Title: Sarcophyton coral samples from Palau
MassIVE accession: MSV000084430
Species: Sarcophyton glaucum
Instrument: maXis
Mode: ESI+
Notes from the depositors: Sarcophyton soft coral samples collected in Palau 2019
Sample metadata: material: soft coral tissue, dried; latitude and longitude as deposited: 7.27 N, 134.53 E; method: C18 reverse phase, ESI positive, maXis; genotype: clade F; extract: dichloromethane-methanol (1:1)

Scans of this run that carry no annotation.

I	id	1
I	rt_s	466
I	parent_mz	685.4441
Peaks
325.200 [2]
339.182 [8]
340.188 [1]
353.198 [5]
354.203 [1]
355.177 [5]
369.194 [1]
381.196 [5]
397.191 [2]
399.207 [91]
400.209 [20]
401.213 [3]
623.407 [3]
625.418 [4]
626.426 [2]
682.419 [2]
683.426 [16]
685.445 [100]

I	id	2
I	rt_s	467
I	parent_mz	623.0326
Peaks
289.930 [6]
331.943 [7]
339.182 [10]
351.950 [6]
353.946 [4]
393.962 [17]
413.970 [11]
415.967 [12]
455.981 [15]
457.978 [5]
475.990 [16]
477.985 [30]
478.986 [4]
540.003 [79]
541.007 [9]
558.014 [25]
621.391 [4]
623.032 [100]

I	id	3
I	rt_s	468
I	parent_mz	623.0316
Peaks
289.929 [5]
331.944 [8]
339.184 [10]
351.950 [6]
353.945 [4]
393.963 [15]
413.969 [13]
415.964 [10]
455.982 [14]
457.977 [5]
475.990 [16]
477.985 [33]
540.003 [85]
541.005 [9]
558.015 [26]
559.020 [4]
621.394 [5]
623.031 [100]

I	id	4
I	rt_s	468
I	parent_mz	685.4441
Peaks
325.203 [4]
339.182 [11]
340.186 [4]
353.200 [7]
354.201 [3]
355.179 [10]
356.182 [3]
369.196 [3]
381.196 [3]
397.190 [3]
399.207 [50]
400.212 [11]
623.406 [8]
624.406 [3]
625.421 [7]
682.417 [4]
683.432 [31]
685.444 [100]

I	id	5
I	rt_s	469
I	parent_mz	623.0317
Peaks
269.921 [5]
289.931 [6]
331.944 [11]
339.182 [17]
351.951 [9]
393.962 [21]
395.957 [5]
413.971 [12]
415.966 [13]
455.982 [16]
457.977 [5]
475.989 [18]
477.984 [36]
540.004 [89]
541.006 [10]
558.015 [28]
621.392 [8]
623.032 [100]

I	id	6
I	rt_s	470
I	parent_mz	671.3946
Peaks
193.099 [2]
299.150 [1]
339.182 [43]
340.187 [12]
341.194 [3]
353.165 [2]
353.200 [8]
354.202 [2]
355.178 [20]
356.185 [12]
357.190 [3]
385.189 [1]
627.399 [2]
651.397 [1]
653.401 [1]
668.403 [2]
669.412 [25]
671.394 [100]

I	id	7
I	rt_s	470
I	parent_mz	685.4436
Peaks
325.202 [7]
339.182 [12]
353.200 [8]
354.203 [3]
355.179 [7]
357.194 [3]
369.195 [6]
381.196 [7]
382.201 [3]
399.206 [40]
400.210 [11]
623.408 [9]
624.408 [5]
625.421 [6]
626.423 [3]
682.420 [6]
683.433 [44]
685.444 [100]

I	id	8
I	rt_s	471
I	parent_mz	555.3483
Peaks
133.075 [1]
197.022 [1]
223.046 [1]
284.991 [1]
299.050 [1]
381.289 [14]
382.295 [3]
495.325 [1]
552.464 [1]
555.348 [100]

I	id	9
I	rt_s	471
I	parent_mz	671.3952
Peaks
147.092 [2]
339.183 [23]
340.187 [7]
341.199 [4]
353.198 [27]
354.204 [9]
355.179 [11]
356.184 [6]
357.195 [2]
383.173 [2]
385.193 [2]
528.513 [2]
546.527 [3]
651.405 [2]
653.409 [2]
668.399 [3]
669.413 [100]
671.402 [50]

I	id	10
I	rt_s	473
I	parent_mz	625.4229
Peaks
289.929 [1]
331.943 [2]
339.182 [9]
340.187 [3]
351.949 [1]
393.964 [3]
413.970 [2]
415.966 [2]
455.981 [2]
475.989 [3]
477.985 [5]
540.003 [13]
541.007 [3]
558.015 [4]
622.028 [100]
623.031 [22]
623.407 [2]
625.422 [12]

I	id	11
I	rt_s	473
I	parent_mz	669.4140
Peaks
262.239 [1]
339.182 [13]
340.188 [4]
341.196 [2]
353.199 [21]
354.202 [5]
355.181 [1]
355.209 [1]
356.186 [1]
528.506 [1]
546.526 [2]
625.424 [3]
626.426 [2]
651.402 [1]
652.414 [1]
653.417 [1]
667.401 [3]
669.413 [100]

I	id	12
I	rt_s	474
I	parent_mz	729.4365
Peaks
175.053 [2]
184.052 [5]
339.183 [5]
340.186 [1]
353.199 [26]
354.202 [6]
399.207 [78]
400.210 [19]
401.214 [3]
669.414 [1]
727.419 [2]
729.436 [100]

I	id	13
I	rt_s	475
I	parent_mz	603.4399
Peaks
107.054 [48]
119.057 [39]
121.072 [72]
133.073 [78]
135.089 [47]
145.076 [54]
147.091 [52]
149.106 [34]
159.093 [75]
161.109 [61]
171.093 [36]
173.111 [51]
175.126 [47]
211.130 [39]
299.186 [40]
585.431 [100]
586.430 [46]
603.435 [69]

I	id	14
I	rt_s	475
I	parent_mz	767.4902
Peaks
159.093 [1]
184.052 [65]
185.055 [3]
339.183 [13]
340.186 [4]
428.366 [1]
449.262 [2]
451.278 [14]
452.281 [4]
453.284 [1]
483.267 [1]
498.321 [1]
733.444 [1]
749.479 [4]
750.481 [2]
764.525 [4]
765.478 [7]
767.489 [100]

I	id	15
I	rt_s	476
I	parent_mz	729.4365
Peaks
135.090 [2]
147.089 [2]
149.108 [2]
175.053 [10]
184.052 [14]
189.071 [2]
241.139 [2]
259.156 [2]
339.183 [7]
353.199 [35]
354.202 [7]
397.192 [3]
399.207 [88]
400.210 [22]
401.216 [4]
691.477 [2]
727.419 [4]
729.436 [100]

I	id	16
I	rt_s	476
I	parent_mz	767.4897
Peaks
124.971 [2]
161.108 [2]
175.127 [2]
184.051 [69]
185.053 [3]
333.231 [6]
339.182 [16]
340.187 [3]
449.258 [3]
451.277 [13]
452.281 [6]
733.448 [4]
734.446 [2]
749.476 [3]
750.480 [2]
764.516 [5]
765.477 [8]
767.490 [100]

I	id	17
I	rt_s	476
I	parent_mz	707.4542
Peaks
109.070 [16]
175.054 [27]
339.182 [19]
353.198 [100]
354.202 [24]
379.180 [46]
381.194 [49]
569.399 [18]
597.395 [23]
615.407 [23]
651.399 [54]
652.412 [17]
669.417 [41]
670.417 [16]
704.462 [25]
705.404 [16]
705.455 [23]
707.449 [23]

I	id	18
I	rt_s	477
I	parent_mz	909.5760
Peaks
184.051 [4]
441.220 [2]
459.300 [16]
460.302 [3]
473.244 [3]
501.241 [6]
555.350 [2]
567.290 [6]
627.317 [13]
628.317 [2]
653.320 [2]
849.549 [10]
850.566 [6]
853.529 [6]
905.531 [13]
906.532 [24]
907.539 [11]
909.576 [100]

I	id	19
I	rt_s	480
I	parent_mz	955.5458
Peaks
347.083 [1]
440.309 [8]
441.314 [2]
541.369 [10]
542.367 [2]
623.405 [1]
624.416 [1]
625.416 [1]
641.414 [1]
653.316 [6]
654.315 [2]
679.336 [1]
705.347 [3]
706.350 [1]
793.480 [1]
938.620 [2]
953.608 [1]
955.546 [100]

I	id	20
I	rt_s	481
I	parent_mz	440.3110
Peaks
105.038 [1]
121.073 [1]
124.009 [24]
125.013 [1]
142.023 [1]
160.096 [1]
165.065 [1]
180.079 [1]
292.210 [1]
376.309 [28]
377.313 [7]
378.314 [1]
415.253 [1]
425.288 [3]
426.287 [1]
427.280 [1]
438.298 [1]
440.311 [100]

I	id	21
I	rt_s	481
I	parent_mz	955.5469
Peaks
376.311 [1]
440.312 [27]
441.311 [6]
442.316 [1]
541.369 [27]
542.369 [6]
543.379 [2]
623.408 [2]
624.410 [1]
625.420 [2]
626.424 [2]
653.314 [7]
654.312 [2]
679.330 [3]
705.344 [3]
793.498 [2]
953.602 [2]
955.547 [100]

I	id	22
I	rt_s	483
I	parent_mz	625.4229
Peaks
309.206 [2]
338.174 [4]
339.182 [31]
340.186 [7]
393.963 [3]
413.969 [2]
415.967 [2]
455.983 [3]
475.989 [3]
477.986 [5]
540.004 [13]
541.007 [2]
558.014 [5]
607.412 [2]
622.029 [100]
623.032 [23]
623.407 [6]
625.423 [35]

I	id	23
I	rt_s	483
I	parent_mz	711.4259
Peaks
175.051 [3]
184.052 [13]
321.170 [7]
353.198 [34]
354.202 [7]
355.176 [5]
356.185 [6]
379.177 [2]
380.186 [4]
381.197 [16]
382.201 [4]
651.403 [41]
652.404 [23]
653.403 [9]
708.514 [4]
709.415 [5]
709.484 [3]
711.425 [100]

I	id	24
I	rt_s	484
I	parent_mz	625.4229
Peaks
309.207 [2]
331.942 [2]
338.175 [6]
339.182 [29]
340.186 [7]
393.962 [3]
413.970 [3]
415.966 [2]
455.981 [3]
475.988 [4]
477.984 [5]
540.004 [13]
541.006 [3]
558.017 [5]
622.028 [100]
623.032 [22]
623.407 [9]
625.422 [30]

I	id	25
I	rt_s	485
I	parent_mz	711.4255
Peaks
175.053 [3]
184.051 [10]
321.171 [5]
322.176 [2]
353.199 [38]
354.202 [12]
355.180 [2]
356.184 [3]
381.195 [20]
382.200 [5]
607.415 [2]
651.403 [46]
652.406 [17]
653.407 [6]
708.512 [3]
709.410 [5]
709.461 [2]
711.425 [100]

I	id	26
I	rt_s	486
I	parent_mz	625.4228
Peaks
309.207 [1]
331.942 [2]
338.174 [2]
339.182 [29]
340.186 [7]
393.963 [4]
413.969 [2]
415.964 [2]
455.982 [3]
475.990 [3]
477.985 [5]
540.004 [13]
541.006 [2]
558.015 [4]
622.029 [100]
623.032 [24]
623.408 [13]
625.422 [25]

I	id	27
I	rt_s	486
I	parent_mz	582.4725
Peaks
81.035 [7]
84.995 [22]
107.054 [5]
119.056 [5]
123.088 [7]
133.075 [7]
145.075 [8]
147.092 [10]
157.025 [12]
157.077 [7]
159.092 [7]
165.105 [8]
173.110 [7]
223.130 [7]
235.131 [6]
267.144 [28]
268.149 [6]
582.472 [100]

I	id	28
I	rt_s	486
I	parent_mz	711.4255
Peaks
137.033 [4]
175.056 [4]
184.053 [9]
321.172 [7]
325.262 [3]
341.199 [3]
351.183 [5]
352.188 [4]
353.199 [63]
354.203 [16]
381.195 [28]
382.201 [7]
651.405 [38]
652.406 [18]
653.409 [7]
709.407 [9]
709.470 [5]
711.426 [100]

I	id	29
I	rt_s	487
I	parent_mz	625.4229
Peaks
309.206 [3]
331.943 [2]
339.183 [29]
340.186 [7]
393.963 [4]
413.969 [2]
415.965 [2]
455.984 [3]
475.988 [4]
477.984 [6]
540.004 [15]
541.006 [3]
558.016 [4]
607.413 [2]
622.029 [100]
623.032 [26]
623.407 [5]
625.423 [40]

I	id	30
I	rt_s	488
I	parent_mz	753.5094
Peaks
135.090 [2]
184.051 [7]
194.107 [2]
319.212 [12]
320.214 [2]
339.185 [4]
340.185 [2]
361.263 [7]
392.284 [2]
465.257 [4]
466.259 [2]
467.273 [96]
468.277 [40]
469.282 [9]
567.499 [2]
750.484 [8]
751.491 [15]
753.509 [100]

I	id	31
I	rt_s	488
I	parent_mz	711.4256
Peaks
109.071 [4]
135.090 [4]
175.053 [5]
184.051 [7]
321.171 [5]
351.180 [5]
352.187 [6]
353.198 [66]
354.202 [20]
381.194 [21]
382.202 [8]
383.207 [4]
651.405 [38]
652.402 [16]
653.407 [5]
708.509 [6]
709.417 [16]
711.426 [100]

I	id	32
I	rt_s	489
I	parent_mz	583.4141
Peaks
119.057 [80]
133.074 [69]
143.059 [54]
145.075 [99]
157.077 [100]
159.092 [57]
169.078 [54]
171.093 [88]
173.109 [82]
183.096 [80]
195.096 [58]
197.112 [53]
199.127 [61]
209.112 [89]
221.114 [53]
223.130 [54]
275.165 [54]
283.193 [54]

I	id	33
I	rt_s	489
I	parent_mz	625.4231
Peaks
331.943 [2]
338.173 [1]
339.182 [14]
340.187 [5]
341.195 [1]
393.963 [3]
413.969 [2]
415.966 [2]
455.980 [2]
475.989 [3]
477.985 [5]
540.003 [13]
541.007 [2]
558.014 [5]
622.029 [100]
623.032 [25]
623.407 [5]
625.423 [23]

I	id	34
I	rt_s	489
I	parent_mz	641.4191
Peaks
262.239 [7]
264.254 [5]
280.250 [4]
325.199 [8]
339.182 [11]
340.188 [4]
341.198 [6]
355.178 [60]
356.182 [14]
357.192 [4]
371.175 [4]
389.186 [7]
500.478 [12]
501.480 [5]
502.498 [5]
518.487 [14]
639.408 [14]
641.419 [100]

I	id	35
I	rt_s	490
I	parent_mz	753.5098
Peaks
184.052 [41]
317.196 [9]
319.213 [12]
339.181 [19]
340.185 [10]
361.264 [20]
362.267 [9]
392.288 [10]
433.267 [10]
465.258 [47]
466.259 [19]
467.272 [87]
468.279 [40]
469.274 [9]
690.505 [17]
750.481 [64]
751.492 [94]
753.508 [100]

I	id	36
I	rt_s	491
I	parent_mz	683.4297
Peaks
325.205 [3]
337.168 [2]
339.181 [4]
351.184 [5]
352.313 [2]
353.198 [26]
354.202 [5]
355.178 [3]
369.193 [2]
381.196 [4]
397.191 [21]
398.195 [5]
399.207 [20]
400.210 [4]
623.404 [4]
625.419 [3]
681.417 [7]
683.430 [100]

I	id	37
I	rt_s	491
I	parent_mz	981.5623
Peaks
333.232 [1]
517.283 [1]
625.424 [1]
679.330 [6]
680.336 [2]
681.336 [1]
705.351 [2]
706.354 [1]
819.509 [1]
820.514 [1]
981.562 [100]

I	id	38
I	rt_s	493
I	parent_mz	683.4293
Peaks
325.203 [5]
339.181 [11]
351.185 [7]
353.199 [25]
354.202 [6]
355.176 [4]
357.192 [5]
369.190 [5]
381.196 [11]
397.190 [55]
398.194 [11]
399.207 [66]
400.208 [13]
623.403 [6]
624.415 [4]
625.426 [6]
681.417 [21]
683.431 [100]

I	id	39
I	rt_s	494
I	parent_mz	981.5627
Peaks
145.073 [1]
184.054 [1]
211.130 [2]
333.236 [2]
339.180 [1]
623.412 [1]
625.418 [3]
626.426 [2]
647.419 [1]
669.414 [2]
679.336 [8]
680.335 [4]
705.347 [4]
977.630 [2]
978.658 [5]
979.609 [3]
979.676 [3]
981.563 [100]

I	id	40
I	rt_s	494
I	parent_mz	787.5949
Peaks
104.077 [1]
132.073 [1]
175.054 [1]
184.052 [16]
185.058 [1]
280.248 [2]
355.174 [1]
399.205 [1]
459.240 [1]
465.266 [1]
467.271 [1]
731.507 [2]
770.563 [2]
771.564 [1]
783.542 [2]
784.535 [7]
785.546 [4]
787.594 [100]

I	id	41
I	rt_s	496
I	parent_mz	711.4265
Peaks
147.089 [3]
175.052 [4]
321.169 [5]
351.182 [4]
353.199 [46]
354.204 [13]
381.195 [19]
382.199 [7]
383.205 [3]
563.408 [4]
608.417 [3]
651.403 [38]
652.407 [16]
653.416 [5]
709.407 [8]
709.465 [3]
709.493 [3]
711.424 [100]

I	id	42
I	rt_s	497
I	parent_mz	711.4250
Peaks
159.091 [3]
175.051 [6]
321.173 [8]
322.179 [3]
325.259 [5]
351.184 [5]
353.199 [73]
354.203 [18]
355.211 [4]
381.195 [30]
382.200 [8]
649.383 [3]
651.404 [41]
652.406 [21]
653.411 [5]
708.516 [4]
709.413 [8]
711.425 [100]

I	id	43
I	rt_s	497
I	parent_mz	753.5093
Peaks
175.053 [3]
184.052 [29]
319.213 [3]
339.183 [6]
361.263 [11]
362.264 [3]
392.283 [4]
465.257 [15]
466.259 [6]
467.272 [100]
468.276 [33]
469.283 [10]
485.283 [25]
486.287 [6]
738.543 [3]
750.481 [14]
751.494 [44]
753.507 [68]

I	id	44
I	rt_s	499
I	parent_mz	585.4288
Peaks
119.057 [45]
121.072 [37]
133.074 [47]
145.075 [42]
147.090 [34]
157.076 [46]
159.092 [53]
161.108 [48]
171.094 [35]
173.109 [41]
183.095 [38]
185.111 [37]
197.112 [34]
199.129 [38]
213.143 [40]
309.246 [40]
567.419 [40]
585.428 [100]

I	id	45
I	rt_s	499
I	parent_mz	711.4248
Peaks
133.073 [2]
175.052 [3]
184.050 [2]
321.171 [7]
325.263 [2]
353.199 [55]
354.203 [17]
356.186 [2]
381.197 [18]
382.199 [4]
383.209 [3]
651.403 [33]
652.407 [16]
653.408 [6]
708.504 [5]
709.409 [5]
709.472 [4]
711.425 [100]

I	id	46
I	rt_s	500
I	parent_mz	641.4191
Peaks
133.074 [5]
262.238 [10]
280.249 [5]
325.203 [4]
339.184 [11]
341.200 [6]
355.178 [87]
356.183 [19]
357.190 [6]
371.173 [8]
388.195 [4]
500.479 [10]
502.494 [4]
518.487 [11]
519.494 [4]
638.503 [6]
639.402 [13]
641.417 [100]

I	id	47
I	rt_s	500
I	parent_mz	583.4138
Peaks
119.056 [88]
121.071 [58]
133.074 [59]
143.059 [52]
145.075 [90]
147.091 [61]
157.076 [100]
159.092 [81]
161.109 [45]
169.078 [53]
171.093 [85]
173.109 [86]
183.095 [80]
185.111 [63]
197.112 [53]
199.128 [64]
209.113 [77]
211.129 [53]

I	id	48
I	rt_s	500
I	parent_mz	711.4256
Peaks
121.073 [4]
175.054 [4]
184.051 [3]
321.172 [9]
351.184 [5]
353.198 [53]
354.202 [13]
355.209 [4]
356.187 [3]
381.195 [18]
382.201 [9]
651.402 [36]
652.408 [15]
653.415 [7]
708.505 [8]
709.411 [5]
709.513 [5]
711.425 [100]

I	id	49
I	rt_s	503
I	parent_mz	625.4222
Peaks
307.192 [2]
331.942 [2]
339.183 [26]
340.186 [6]
341.194 [2]
393.963 [4]
413.972 [2]
415.965 [2]
455.982 [3]
475.990 [3]
477.986 [5]
540.004 [14]
541.006 [3]
558.014 [4]
622.029 [100]
623.033 [24]
623.407 [17]
625.423 [22]

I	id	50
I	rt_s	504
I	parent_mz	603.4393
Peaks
107.056 [53]
121.072 [85]
133.074 [66]
135.090 [71]
145.075 [65]
147.091 [71]
157.078 [59]
159.093 [69]
161.109 [63]
171.094 [56]
173.109 [73]
199.128 [56]
285.208 [100]
299.189 [59]
355.179 [60]
585.430 [62]
601.423 [57]
603.439 [95]

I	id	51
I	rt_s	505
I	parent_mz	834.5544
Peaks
127.120 [9]
141.137 [9]
155.156 [8]
169.172 [8]
184.051 [9]
253.273 [14]
277.201 [10]
305.198 [71]
306.202 [14]
309.305 [14]
392.235 [19]
425.293 [8]
631.531 [100]
632.535 [54]
633.530 [11]
649.542 [41]
650.542 [24]
832.601 [12]

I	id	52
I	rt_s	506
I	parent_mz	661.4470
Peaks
121.072 [20]
135.090 [27]
147.091 [22]
159.094 [21]
173.110 [16]
211.130 [16]
299.187 [20]
341.198 [19]
343.213 [23]
355.181 [32]
356.186 [28]
357.193 [41]
374.202 [27]
527.366 [16]
602.416 [20]
658.445 [63]
659.436 [100]
661.444 [81]

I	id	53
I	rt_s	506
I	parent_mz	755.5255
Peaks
137.034 [2]
184.051 [23]
361.264 [6]
392.285 [2]
399.210 [2]
466.263 [3]
467.273 [14]
468.280 [6]
469.282 [2]
483.270 [3]
485.284 [100]
486.287 [34]
487.292 [5]
537.354 [2]
752.498 [3]
752.575 [2]
753.511 [28]
755.524 [57]

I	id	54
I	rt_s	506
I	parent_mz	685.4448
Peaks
339.181 [15]
341.199 [6]
353.199 [38]
354.204 [8]
355.183 [5]
355.203 [5]
357.195 [5]
367.309 [8]
381.195 [5]
397.191 [14]
399.207 [54]
400.210 [15]
623.408 [7]
625.421 [7]
626.428 [5]
682.420 [7]
683.430 [91]
685.443 [100]

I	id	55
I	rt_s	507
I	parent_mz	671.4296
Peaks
262.237 [2]
325.202 [3]
339.183 [8]
340.187 [3]
341.198 [63]
342.201 [16]
343.207 [2]
353.199 [32]
354.201 [7]
355.213 [3]
356.343 [4]
367.141 [3]
385.190 [2]
528.507 [3]
546.522 [3]
668.424 [2]
669.417 [16]
671.430 [100]

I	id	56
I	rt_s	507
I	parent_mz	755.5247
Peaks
184.051 [11]
349.189 [2]
361.264 [2]
381.194 [1]
451.272 [1]
466.262 [2]
467.271 [17]
468.279 [6]
469.285 [2]
483.269 [2]
485.283 [100]
486.286 [30]
487.290 [5]
735.497 [1]
752.496 [4]
752.568 [1]
753.509 [22]
755.524 [76]

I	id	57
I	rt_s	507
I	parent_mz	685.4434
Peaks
339.182 [13]
353.199 [41]
354.202 [10]
355.179 [6]
357.191 [5]
367.308 [9]
381.195 [7]
397.192 [12]
399.207 [36]
400.211 [9]
623.404 [5]
625.419 [5]
626.427 [4]
682.425 [10]
682.508 [8]
682.599 [4]
683.430 [100]
685.443 [79]

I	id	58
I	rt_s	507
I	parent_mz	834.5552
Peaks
85.068 [14]
113.103 [11]
184.051 [19]
253.270 [11]
305.198 [76]
306.201 [12]
309.303 [17]
392.236 [17]
507.266 [18]
631.530 [100]
632.533 [47]
633.533 [9]
649.543 [44]
650.546 [20]
816.539 [9]
831.557 [29]
832.585 [33]
834.563 [13]

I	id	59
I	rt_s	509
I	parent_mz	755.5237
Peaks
133.074 [4]
184.051 [46]
319.212 [4]
334.202 [4]
349.188 [3]
361.263 [10]
392.284 [3]
466.261 [6]
467.272 [28]
468.275 [15]
469.286 [5]
485.283 [100]
486.288 [32]
487.292 [6]
553.342 [3]
752.495 [6]
753.510 [29]
755.525 [73]

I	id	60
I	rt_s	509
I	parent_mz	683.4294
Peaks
137.033 [6]
175.053 [3]
339.185 [6]
351.183 [3]
353.198 [40]
354.202 [10]
357.196 [3]
369.194 [3]
381.193 [4]
397.191 [3]
399.206 [33]
400.210 [6]
618.508 [7]
623.409 [4]
625.423 [5]
680.473 [2]
681.425 [12]
683.430 [100]
